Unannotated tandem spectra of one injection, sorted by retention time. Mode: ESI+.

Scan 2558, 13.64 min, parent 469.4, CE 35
m=179.2;h=14
m=235.3;h=14
m=290.0;h=11
m=307.1;h=18
m=340.1;h=23
m=377.1;h=15
m=412.3;h=23
m=423.3;h=21
m=427.8;h=100
m=434.2;h=13
m=442.3;h=21
m=446.2;h=25
m=452.1;h=25
m=453.3;h=58

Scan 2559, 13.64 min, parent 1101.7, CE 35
m=339.1;h=6
m=372.1;h=3
m=485.3;h=14
m=486.3;h=8
m=504.2;h=3
m=607.3;h=9
m=647.2;h=24
m=665.3;h=100
m=745.2;h=4
m=891.3;h=7
m=892.2;h=4
m=970.4;h=6
m=1043.5;h=18
m=1083.5;h=29

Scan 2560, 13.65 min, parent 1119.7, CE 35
m=500.2;h=56
m=649.3;h=12
m=905.2;h=18
m=956.9;h=88
m=989.5;h=78
m=998.6;h=81
m=1087.5;h=100

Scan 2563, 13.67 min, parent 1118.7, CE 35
m=858.1;h=100

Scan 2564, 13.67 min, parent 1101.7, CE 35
m=339.3;h=5
m=485.3;h=20
m=486.3;h=6
m=504.3;h=5
m=607.4;h=9
m=632.2;h=4
m=647.3;h=27
m=665.3;h=100
m=891.5;h=7
m=892.4;h=5
m=970.6;h=5
m=988.4;h=4
m=1043.3;h=20
m=1083.6;h=33

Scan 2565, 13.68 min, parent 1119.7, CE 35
m=794.7;h=100
m=939.3;h=30
m=964.0;h=21
m=1028.5;h=90

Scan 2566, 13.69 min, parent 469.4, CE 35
m=147.4;h=12
m=226.9;h=11
m=290.2;h=16
m=308.3;h=16
m=354.8;h=13
m=378.6;h=12
m=379.2;h=15
m=405.0;h=14
m=408.9;h=10
m=411.1;h=18
m=421.0;h=17
m=425.4;h=11
m=434.6;h=11
m=451.1;h=100

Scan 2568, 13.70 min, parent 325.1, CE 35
m=146.1;h=100
m=268.2;h=35
m=269.2;h=18
m=305.9;h=2
m=307.1;h=20
m=308.0;h=78

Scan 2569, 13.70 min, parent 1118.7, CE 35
m=649.7;h=32
m=652.3;h=69
m=810.1;h=25
m=908.5;h=100
m=909.6;h=66
m=956.6;h=15
m=990.6;h=100
m=991.5;h=78

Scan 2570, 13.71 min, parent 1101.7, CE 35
m=339.2;h=6
m=485.3;h=18
m=486.2;h=9
m=504.3;h=4
m=536.3;h=4
m=607.3;h=8
m=632.4;h=4
m=647.3;h=28
m=665.2;h=100
m=891.4;h=8
m=892.4;h=8
m=970.5;h=5
m=1043.3;h=15
m=1083.6;h=25

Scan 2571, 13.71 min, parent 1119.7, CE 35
m=431.5;h=25
m=575.9;h=7
m=634.2;h=16
m=720.3;h=43
m=782.0;h=38
m=987.5;h=41
m=1087.5;h=29
m=1101.1;h=100

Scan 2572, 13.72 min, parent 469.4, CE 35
m=307.2;h=52
m=311.2;h=28
m=311.9;h=32
m=317.5;h=34
m=320.0;h=34
m=332.3;h=21
m=350.2;h=21
m=351.1;h=34
m=390.9;h=21
m=423.3;h=54
m=425.1;h=100
m=430.0;h=22
m=451.0;h=63
m=452.2;h=32

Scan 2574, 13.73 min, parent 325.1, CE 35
m=146.1;h=100
m=268.2;h=12
m=269.3;h=7
m=306.7;h=8
m=307.8;h=89

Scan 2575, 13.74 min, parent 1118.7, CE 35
m=775.1;h=62
m=926.0;h=54
m=1012.8;h=100

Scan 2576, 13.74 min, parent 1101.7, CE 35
m=339.1;h=6
m=485.3;h=16
m=486.4;h=6
m=504.2;h=4
m=607.3;h=12
m=632.3;h=3
m=647.2;h=29
m=665.3;h=100
m=891.3;h=6
m=892.4;h=8
m=970.4;h=6
m=988.5;h=3
m=1043.5;h=18
m=1083.6;h=28

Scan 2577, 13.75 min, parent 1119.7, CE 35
m=499.2;h=39
m=615.5;h=25
m=840.3;h=100
m=877.7;h=66
m=912.8;h=87
m=1008.5;h=40

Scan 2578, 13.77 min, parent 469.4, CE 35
m=261.1;h=41
m=306.4;h=48
m=309.2;h=24
m=369.2;h=21
m=377.1;h=21
m=379.8;h=28
m=391.2;h=26
m=410.8;h=25
m=436.6;h=35
m=441.8;h=65
m=444.9;h=33
m=451.1;h=100
m=452.1;h=31
m=461.5;h=31

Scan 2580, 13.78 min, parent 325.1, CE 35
m=146.1;h=100
m=268.2;h=12
m=269.2;h=8
m=305.3;h=1
m=307.0;h=14
m=307.9;h=79

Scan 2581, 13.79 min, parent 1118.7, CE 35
m=344.2;h=49
m=1008.7;h=100
m=1087.3;h=71
m=1101.0;h=69

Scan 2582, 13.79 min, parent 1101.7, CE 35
m=339.2;h=5
m=485.3;h=19
m=486.3;h=7
m=504.2;h=5
m=536.2;h=3
m=607.2;h=11
m=647.3;h=33
m=665.3;h=100
m=891.3;h=8
m=892.3;h=6
m=970.4;h=6
m=988.5;h=4
m=1043.4;h=23
m=1083.6;h=27

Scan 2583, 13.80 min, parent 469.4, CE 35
m=261.1;h=25
m=289.4;h=19
m=298.3;h=29
m=306.9;h=87
m=317.3;h=19
m=323.5;h=24
m=334.9;h=70
m=362.4;h=26
m=370.0;h=18
m=396.5;h=26
m=424.0;h=22
m=449.3;h=49
m=450.6;h=41
m=451.4;h=100

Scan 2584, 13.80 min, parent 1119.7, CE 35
m=614.4;h=90
m=845.5;h=50
m=880.7;h=42
m=1075.8;h=23
m=1086.9;h=100

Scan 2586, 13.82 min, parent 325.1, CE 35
m=146.1;h=63
m=212.2;h=2
m=268.1;h=100
m=269.1;h=36
m=282.1;h=1
m=306.3;h=3
m=306.9;h=3
m=307.8;h=56

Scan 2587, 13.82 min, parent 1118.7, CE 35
m=595.3;h=33
m=775.5;h=24
m=965.7;h=33
m=1058.2;h=30
m=1083.3;h=100

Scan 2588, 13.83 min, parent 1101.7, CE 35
m=339.1;h=5
m=485.4;h=20
m=486.3;h=5
m=504.2;h=4
m=607.2;h=9
m=632.2;h=3
m=647.3;h=28
m=665.3;h=100
m=891.5;h=7
m=892.5;h=6
m=970.6;h=3
m=988.4;h=4
m=1043.4;h=18
m=1083.6;h=24

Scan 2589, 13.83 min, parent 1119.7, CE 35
m=490.8;h=17
m=1017.5;h=45
m=1065.1;h=100

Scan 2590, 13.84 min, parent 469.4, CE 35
m=165.7;h=20
m=181.0;h=17
m=190.9;h=30
m=251.2;h=21
m=261.0;h=55
m=289.3;h=33
m=306.6;h=81
m=335.0;h=100
m=337.9;h=18
m=351.3;h=37
m=412.7;h=82
m=447.0;h=27
m=451.1;h=78
m=459.6;h=16

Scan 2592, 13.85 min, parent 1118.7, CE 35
m=485.3;h=42
m=638.2;h=29
m=757.5;h=52
m=821.3;h=100
m=853.3;h=12
m=886.4;h=53

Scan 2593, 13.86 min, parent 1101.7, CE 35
m=339.1;h=4
m=485.3;h=16
m=486.3;h=9
m=504.1;h=3
m=514.1;h=4
m=607.2;h=8
m=647.4;h=28
m=665.2;h=100
m=891.5;h=8
m=892.3;h=5
m=970.4;h=6
m=1043.4;h=20
m=1073.4;h=3
m=1083.6;h=28

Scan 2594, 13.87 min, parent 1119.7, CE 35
m=596.2;h=37
m=986.5;h=98
m=1075.4;h=67
m=1101.6;h=100

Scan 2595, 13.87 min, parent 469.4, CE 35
m=261.0;h=61
m=262.8;h=19
m=307.1;h=74
m=311.1;h=25
m=335.1;h=100
m=349.2;h=30
m=351.3;h=18
m=367.2;h=26
m=416.0;h=38
m=421.1;h=23
m=425.3;h=56
m=441.1;h=23
m=451.1;h=73
m=452.3;h=20

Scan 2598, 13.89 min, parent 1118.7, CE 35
m=680.7;h=100
m=888.1;h=48
m=1100.6;h=49

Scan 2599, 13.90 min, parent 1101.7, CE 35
m=339.3;h=5
m=485.3;h=18
m=486.2;h=8
m=504.3;h=6
m=607.3;h=10
m=647.3;h=29
m=665.2;h=100
m=745.2;h=6
m=891.4;h=8
m=892.4;h=6
m=970.4;h=6
m=988.4;h=5
m=1043.4;h=18
m=1083.6;h=30

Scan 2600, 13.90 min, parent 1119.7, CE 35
m=763.8;h=33
m=765.2;h=25
m=919.0;h=52
m=1029.4;h=85
m=1061.8;h=100

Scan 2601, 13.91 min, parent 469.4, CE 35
m=221.4;h=23
m=227.2;h=53
m=235.2;h=37
m=307.0;h=85
m=311.1;h=25
m=334.9;h=100
m=378.8;h=27
m=390.3;h=47
m=412.9;h=32
m=416.3;h=31
m=436.0;h=47
m=446.0;h=45
m=451.0;h=50
m=457.7;h=50

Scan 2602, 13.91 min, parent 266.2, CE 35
m=145.0;h=11
m=166.0;h=16
m=174.0;h=6
m=176.9;h=4
m=193.0;h=4
m=201.9;h=63
m=203.0;h=6
m=222.1;h=8
m=238.0;h=100
m=239.1;h=5
m=248.0;h=26
m=249.1;h=36
m=250.1;h=15
m=251.0;h=18

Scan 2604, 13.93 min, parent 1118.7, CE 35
m=462.9;h=87
m=772.3;h=94
m=1082.3;h=100

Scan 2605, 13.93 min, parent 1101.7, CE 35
m=339.1;h=6
m=485.3;h=18
m=486.4;h=6
m=504.3;h=5
m=607.2;h=11
m=632.3;h=4
m=647.3;h=36
m=665.3;h=100
m=745.4;h=4
m=891.4;h=5
m=892.4;h=7
m=970.5;h=4
m=1043.5;h=19
m=1083.6;h=27

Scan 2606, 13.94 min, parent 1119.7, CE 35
m=870.6;h=27
m=1101.1;h=100

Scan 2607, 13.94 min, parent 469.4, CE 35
m=219.1;h=33
m=297.1;h=40
m=307.4;h=93
m=326.1;h=89
m=336.1;h=47
m=337.7;h=20
m=409.2;h=44
m=424.0;h=26
m=425.1;h=51
m=441.6;h=49
m=451.0;h=87
m=452.4;h=100
m=453.2;h=24
m=460.8;h=52

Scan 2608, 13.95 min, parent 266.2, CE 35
m=145.1;h=7
m=166.2;h=10
m=167.2;h=11
m=173.9;h=6
m=202.0;h=50
m=223.0;h=15
m=224.2;h=4
m=225.1;h=4
m=233.8;h=4
m=238.1;h=100
m=248.1;h=22
m=249.1;h=56
m=250.4;h=6
m=251.1;h=24

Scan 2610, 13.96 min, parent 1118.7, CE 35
m=592.3;h=10
m=681.0;h=11
m=736.4;h=46
m=794.1;h=100

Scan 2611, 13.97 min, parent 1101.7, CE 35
m=339.2;h=5
m=391.2;h=4
m=485.3;h=15
m=486.3;h=6
m=504.3;h=4
m=607.3;h=6
m=647.4;h=26
m=665.3;h=100
m=891.4;h=4
m=892.4;h=3
m=970.5;h=5
m=988.4;h=3
m=1043.5;h=19
m=1083.6;h=21

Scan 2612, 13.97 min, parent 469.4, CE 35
m=164.5;h=15
m=257.0;h=15
m=297.3;h=37
m=316.2;h=19
m=321.2;h=23
m=340.0;h=19
m=371.3;h=17
m=384.9;h=19
m=404.7;h=38
m=425.1;h=20
m=451.3;h=100
m=452.1;h=45
m=455.2;h=26
m=457.7;h=32

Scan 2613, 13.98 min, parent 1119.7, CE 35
m=773.5;h=46
m=987.5;h=78
m=1062.5;h=91
m=1087.2;h=65
m=1091.6;h=100

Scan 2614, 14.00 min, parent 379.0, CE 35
m=310.0;h=32
m=310.9;h=100

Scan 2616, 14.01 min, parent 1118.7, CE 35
m=344.2;h=71
m=429.2;h=18
m=869.5;h=86
m=986.5;h=57
m=1013.8;h=100

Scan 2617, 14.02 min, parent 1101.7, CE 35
m=339.2;h=5
m=391.3;h=3
m=485.3;h=14
m=486.1;h=7
m=504.2;h=4
m=607.3;h=12
m=647.3;h=29
m=665.3;h=100
m=745.4;h=3
m=891.4;h=6
m=892.4;h=7
m=970.5;h=5
m=1043.4;h=22
m=1083.6;h=28

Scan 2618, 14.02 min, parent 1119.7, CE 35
m=393.4;h=61
m=509.2;h=95
m=602.4;h=20
m=916.0;h=59
m=949.1;h=32
m=987.2;h=32
m=1033.6;h=100
m=1061.6;h=23
m=1091.8;h=67

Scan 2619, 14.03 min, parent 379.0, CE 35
m=310.0;h=31
m=311.0;h=100

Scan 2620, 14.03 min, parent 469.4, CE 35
m=148.4;h=15
m=180.5;h=14
m=278.9;h=7
m=292.5;h=9
m=307.2;h=31
m=320.9;h=5
m=380.8;h=7
m=395.3;h=10
m=405.0;h=15
m=423.5;h=8
m=439.2;h=9
m=441.0;h=14
m=450.9;h=100
m=460.6;h=10

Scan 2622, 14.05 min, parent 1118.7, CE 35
m=344.0;h=17
m=542.5;h=5
m=643.2;h=35
m=690.4;h=7
m=789.0;h=41
m=904.6;h=15
m=968.6;h=10
m=986.3;h=100

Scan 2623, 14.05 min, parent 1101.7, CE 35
m=339.2;h=4
m=485.3;h=20
m=486.3;h=5
m=504.3;h=5
m=598.4;h=4
m=607.3;h=10
m=647.2;h=32
m=665.2;h=100
m=745.4;h=3
m=891.5;h=8
m=892.5;h=6
m=970.4;h=5
m=1043.5;h=22
m=1083.5;h=28

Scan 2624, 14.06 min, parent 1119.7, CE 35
m=477.2;h=71
m=611.2;h=60
m=782.5;h=82
m=890.5;h=46
m=986.2;h=18
m=987.0;h=100

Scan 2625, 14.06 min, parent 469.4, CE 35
m=139.0;h=12
m=217.3;h=11
m=226.1;h=18
m=306.2;h=11
m=307.3;h=9
m=336.5;h=15
m=382.2;h=8
m=412.8;h=12
m=419.5;h=13
m=423.2;h=12
m=428.1;h=28
m=433.3;h=12
m=451.1;h=100
m=454.1;h=12

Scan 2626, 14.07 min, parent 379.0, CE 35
m=310.0;h=35
m=311.0;h=100

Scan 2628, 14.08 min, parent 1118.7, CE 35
m=344.4;h=12
m=429.2;h=8
m=475.9;h=24
m=625.6;h=13
m=685.3;h=29
m=690.4;h=44
m=739.5;h=7
m=904.3;h=10
m=968.6;h=31
m=985.9;h=100
m=986.7;h=80
m=1082.5;h=26

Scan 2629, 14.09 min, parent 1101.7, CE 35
m=339.3;h=6
m=485.3;h=16
m=486.3;h=9
m=504.2;h=5
m=607.3;h=8
m=647.4;h=30
m=665.3;h=100
m=891.5;h=7
m=892.3;h=4
m=970.4;h=5
m=988.4;h=4
m=1043.4;h=15
m=1073.5;h=4
m=1083.7;h=28

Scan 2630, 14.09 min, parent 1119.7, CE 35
m=345.4;h=36
m=558.0;h=92
m=644.3;h=42
m=690.1;h=90
m=691.3;h=100
m=722.4;h=20
m=780.7;h=43
m=885.7;h=27
m=916.2;h=42
m=950.3;h=19
m=987.1;h=96
m=987.7;h=42
m=1065.3;h=32
m=1075.4;h=56

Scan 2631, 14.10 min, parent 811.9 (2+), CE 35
m=666.2;h=8
m=667.0;h=7
m=680.3;h=32
m=681.0;h=20
m=723.0;h=11
m=737.0;h=100
m=737.9;h=12
m=788.7;h=19
m=793.7;h=6
m=802.5;h=4
m=1066.5;h=7
m=1164.7;h=6
m=1165.5;h=13
m=1166.6;h=7

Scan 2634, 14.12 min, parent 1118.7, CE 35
m=344.0;h=57
m=399.4;h=9
m=476.1;h=4
m=542.3;h=8
m=555.2;h=8
m=772.3;h=7
m=968.5;h=17
m=986.5;h=100
m=1017.5;h=13
m=1052.6;h=11
m=1064.8;h=15
m=1082.2;h=3
m=1100.6;h=5

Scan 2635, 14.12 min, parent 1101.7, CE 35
m=339.3;h=7
m=485.3;h=17
m=486.2;h=7
m=504.2;h=5
m=607.3;h=8
m=647.2;h=25
m=665.3;h=100
m=834.1;h=4
m=891.4;h=6
m=892.5;h=6
m=970.3;h=4
m=988.4;h=4
m=1043.4;h=20
m=1083.5;h=29

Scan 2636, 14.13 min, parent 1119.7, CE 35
m=386.5;h=30
m=559.3;h=11
m=643.7;h=18
m=662.5;h=44
m=711.8;h=34
m=773.7;h=27
m=781.0;h=20
m=888.1;h=44
m=924.4;h=22
m=969.3;h=35
m=987.4;h=100
m=1021.3;h=19
m=1087.2;h=53
m=1091.5;h=38

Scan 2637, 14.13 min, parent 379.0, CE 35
m=310.0;h=30
m=310.9;h=100

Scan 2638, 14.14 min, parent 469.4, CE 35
m=228.2;h=19
m=239.4;h=29
m=306.3;h=22
m=348.3;h=19
m=366.7;h=19
m=378.0;h=16
m=413.6;h=22
m=415.2;h=17
m=423.0;h=20
m=425.3;h=23
m=438.6;h=26
m=440.1;h=17
m=451.0;h=100
m=459.0;h=31

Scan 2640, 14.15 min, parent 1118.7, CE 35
m=540.2;h=9
m=542.1;h=11
m=558.4;h=13
m=643.6;h=20
m=656.2;h=10
m=668.4;h=9
m=739.3;h=18
m=772.2;h=8
m=801.4;h=9
m=963.0;h=9
m=968.3;h=12
m=986.5;h=100
m=1091.8;h=8
m=1100.5;h=11

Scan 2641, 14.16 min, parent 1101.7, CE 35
m=339.2;h=4
m=485.3;h=18
m=486.2;h=6
m=504.2;h=4
m=514.3;h=4
m=607.3;h=7
m=647.3;h=26
m=665.2;h=100
m=891.2;h=5
m=892.3;h=6
m=970.4;h=5
m=988.4;h=6
m=1043.4;h=20
m=1083.5;h=22

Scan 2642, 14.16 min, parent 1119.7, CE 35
m=467.0;h=19
m=477.4;h=24
m=583.1;h=36
m=625.0;h=17
m=690.3;h=24
m=711.6;h=22
m=712.3;h=34
m=757.5;h=49
m=773.4;h=47
m=929.7;h=49
m=951.5;h=17
m=986.3;h=28
m=987.3;h=100
m=1018.6;h=18

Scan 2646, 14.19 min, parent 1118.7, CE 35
m=344.3;h=28
m=558.2;h=9
m=581.3;h=46
m=609.5;h=9
m=623.5;h=18
m=739.5;h=30
m=772.5;h=66
m=885.3;h=30
m=968.2;h=16
m=986.4;h=100
m=1017.3;h=9
m=1074.6;h=12
m=1082.3;h=15
m=1097.8;h=38

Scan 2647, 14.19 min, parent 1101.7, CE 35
m=339.1;h=5
m=372.1;h=3
m=485.3;h=18
m=486.3;h=7
m=598.4;h=5
m=607.3;h=10
m=647.3;h=27
m=665.3;h=100
m=891.4;h=6
m=892.4;h=4
m=970.5;h=5
m=988.3;h=4
m=1043.4;h=20
m=1083.7;h=25

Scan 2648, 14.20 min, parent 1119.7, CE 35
m=309.9;h=8
m=345.3;h=21
m=608.7;h=8
m=643.3;h=8
m=644.2;h=15
m=755.4;h=8
m=773.4;h=20
m=864.7;h=8
m=904.3;h=9
m=984.5;h=15
m=987.0;h=13
m=987.6;h=100
m=1008.5;h=14
m=1101.0;h=25

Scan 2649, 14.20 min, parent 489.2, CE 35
m=412.9;h=2
m=413.7;h=2
m=429.8;h=2
m=471.0;h=100
m=472.0;h=1
m=479.6;h=2
m=480.2;h=1
m=482.9;h=1

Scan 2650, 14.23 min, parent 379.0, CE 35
m=310.0;h=36
m=311.0;h=100

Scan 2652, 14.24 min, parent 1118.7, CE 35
m=328.4;h=15
m=340.4;h=8
m=543.5;h=13
m=571.2;h=12
m=625.2;h=74
m=643.6;h=6
m=775.1;h=17
m=828.4;h=15
m=833.9;h=4
m=904.1;h=32
m=986.5;h=100
m=1010.2;h=37
m=1100.7;h=10

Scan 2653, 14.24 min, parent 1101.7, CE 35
m=485.3;h=17
m=486.3;h=9
m=504.2;h=4
m=607.2;h=9
m=632.3;h=4
m=647.2;h=27
m=665.3;h=100
m=745.2;h=4
m=891.5;h=7
m=892.3;h=7
m=970.5;h=5
m=988.5;h=5
m=1043.4;h=20
m=1083.6;h=29

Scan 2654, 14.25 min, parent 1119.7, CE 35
m=344.1;h=8
m=355.3;h=34
m=571.3;h=16
m=643.3;h=12
m=898.9;h=40
m=986.4;h=39
m=987.4;h=100

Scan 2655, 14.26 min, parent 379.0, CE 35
m=310.1;h=39
m=311.0;h=100

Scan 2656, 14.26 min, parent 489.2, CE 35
m=230.2;h=4
m=309.1;h=5
m=366.8;h=5
m=413.0;h=42
m=413.7;h=14
m=422.1;h=10
m=429.7;h=5
m=466.1;h=10
m=471.0;h=100
m=471.6;h=5
m=474.5;h=5
m=475.2;h=4
m=479.6;h=43
m=480.3;h=14

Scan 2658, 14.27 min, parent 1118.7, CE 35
m=343.8;h=59
m=540.2;h=19
m=615.3;h=22
m=643.5;h=13
m=720.4;h=25
m=892.4;h=26
m=986.5;h=98
m=1017.4;h=99
m=1058.1;h=26
m=1059.7;h=12
m=1064.6;h=28
m=1086.9;h=55
m=1100.3;h=100

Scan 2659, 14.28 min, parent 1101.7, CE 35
m=339.2;h=6
m=391.2;h=4
m=485.3;h=16
m=486.3;h=5
m=504.3;h=4
m=607.3;h=8
m=647.4;h=29
m=665.3;h=100
m=745.2;h=6
m=891.3;h=6
m=892.2;h=4
m=970.5;h=9
m=1043.5;h=20
m=1083.6;h=32

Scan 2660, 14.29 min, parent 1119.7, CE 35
m=345.2;h=80
m=581.4;h=18
m=599.3;h=42
m=643.6;h=12
m=644.4;h=100
m=711.1;h=47
m=773.5;h=33
m=1011.1;h=80
m=1078.7;h=74
m=1101.7;h=23

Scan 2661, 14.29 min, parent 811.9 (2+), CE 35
m=666.6;h=10
m=680.3;h=31
m=681.0;h=17
m=722.8;h=7
m=723.5;h=7
m=737.0;h=100
m=738.0;h=6
m=788.4;h=10
m=789.1;h=9
m=793.8;h=7
m=1066.5;h=5
m=1164.5;h=6
m=1165.5;h=12
m=1166.6;h=7

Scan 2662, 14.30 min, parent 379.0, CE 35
m=309.9;h=29
m=311.0;h=100

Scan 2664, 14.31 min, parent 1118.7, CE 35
m=460.5;h=9
m=533.0;h=8
m=576.4;h=41
m=607.3;h=10
m=680.4;h=38
m=690.5;h=15
m=885.2;h=23
m=908.7;h=34
m=911.9;h=22
m=968.6;h=31
m=986.3;h=73
m=1017.5;h=100
m=1100.6;h=21
m=1101.7;h=15

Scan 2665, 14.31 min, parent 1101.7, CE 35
m=339.2;h=4
m=485.3;h=22
m=486.1;h=9
m=504.3;h=5
m=607.4;h=10
m=647.3;h=24
m=665.2;h=100
m=834.4;h=5
m=891.5;h=7
m=892.4;h=7
m=970.6;h=4
m=988.3;h=4
m=1043.5;h=22
m=1083.7;h=25

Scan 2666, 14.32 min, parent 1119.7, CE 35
m=1011.2;h=100
m=1018.4;h=22
m=1091.8;h=29

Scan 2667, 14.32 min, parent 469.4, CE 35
m=211.1;h=14
m=220.0;h=16
m=235.2;h=22
m=310.4;h=17
m=370.9;h=25
m=381.1;h=13
m=410.5;h=22
m=412.0;h=44
m=419.4;h=45
m=423.3;h=18
m=428.3;h=20
m=433.8;h=17
m=451.1;h=100
m=453.8;h=20

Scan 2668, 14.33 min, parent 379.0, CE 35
m=310.0;h=29
m=311.0;h=100

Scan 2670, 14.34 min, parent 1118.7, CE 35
m=558.5;h=100
m=986.5;h=94
m=1074.4;h=31

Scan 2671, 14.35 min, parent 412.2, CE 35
m=147.1;h=2
m=191.1;h=100
m=344.0;h=3
m=353.0;h=37

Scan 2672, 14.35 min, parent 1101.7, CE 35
m=339.1;h=7
m=485.3;h=16
m=486.2;h=8
m=504.4;h=6
m=514.2;h=5
m=607.4;h=10
m=647.2;h=28
m=665.2;h=100
m=891.4;h=8
m=892.4;h=10
m=970.6;h=5
m=988.5;h=5
m=1043.5;h=15
m=1083.6;h=28

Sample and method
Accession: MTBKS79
